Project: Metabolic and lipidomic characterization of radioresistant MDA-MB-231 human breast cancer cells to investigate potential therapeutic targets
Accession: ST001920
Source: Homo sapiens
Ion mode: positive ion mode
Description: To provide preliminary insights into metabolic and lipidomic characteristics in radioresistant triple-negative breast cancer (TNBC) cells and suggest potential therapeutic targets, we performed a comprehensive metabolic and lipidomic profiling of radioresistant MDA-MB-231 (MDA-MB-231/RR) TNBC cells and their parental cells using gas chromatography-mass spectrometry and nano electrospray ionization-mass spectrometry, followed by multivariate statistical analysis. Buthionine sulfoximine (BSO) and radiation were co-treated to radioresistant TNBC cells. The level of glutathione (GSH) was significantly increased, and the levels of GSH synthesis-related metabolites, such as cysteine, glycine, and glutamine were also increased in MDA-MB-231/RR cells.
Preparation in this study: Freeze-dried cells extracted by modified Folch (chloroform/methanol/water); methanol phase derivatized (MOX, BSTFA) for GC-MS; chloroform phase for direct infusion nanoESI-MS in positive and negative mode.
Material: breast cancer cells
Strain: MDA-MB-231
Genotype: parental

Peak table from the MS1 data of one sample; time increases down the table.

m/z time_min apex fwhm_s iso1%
576.1 0.67 2.4e4 4 -
1041.5 0.67 1.8e4 6 -
821.9 0.67 2.1e4 8 -
1169.2 0.67 2.1e4 6 -
590.9 0.67 2.0e4 6 -
812.5 0.67 1.9e4 9 -
1032.1 0.67 1.7e4 3 -
625.4 0.67 1.7e4 1 -
1041.3 0.67 1.6e4 4 -
611.2 0.67 2.9e4 3 -
814.8 0.67 2.6e4 7 -
684.1 0.67 2.5e4 4 -
685.1 0.67 2.2e4 10 -
1036.5 0.67 2.2e4 5 84
504.6 0.67 2.1e4 3 -
721.7 0.67 2.1e4 2 -
772.5 0.67 2.0e4 4 -
617.1 0.67 1.8e4 1 59
908.0 0.67 1.8e4 3 -
718.5 0.67 3.2e4 3 -
595.3 0.67 2.7e4 3 -
578.1 0.67 2.7e4 4 -
564.6 0.67 2.0e4 3 -
780.5 0.67 2.0e4 8 -
809.8 0.67 1.8e4 1 -
613.3 0.67 1.8e4 4 -
598.7 0.67 1.8e4 6 -
793.0 0.67 1.7e4 3 -
640.4 0.67 1.6e4 7 -
1168.3 0.67 2.5e4 4 -
1087.6 0.67 2.3e4 1 -
894.8 0.67 1.9e4 3 -
836.1 0.68 2.5e4 2 -
706.8 0.68 2.2e4 1 -
833.8 0.68 2.2e4 9 -
1039.2 0.68 2.2e4 5 -
1052.1 0.68 2.0e4 2 64
959.8 0.68 1.9e4 2 -
945.1 0.68 1.8e4 2 -
816.4 0.68 3.1e4 9 -
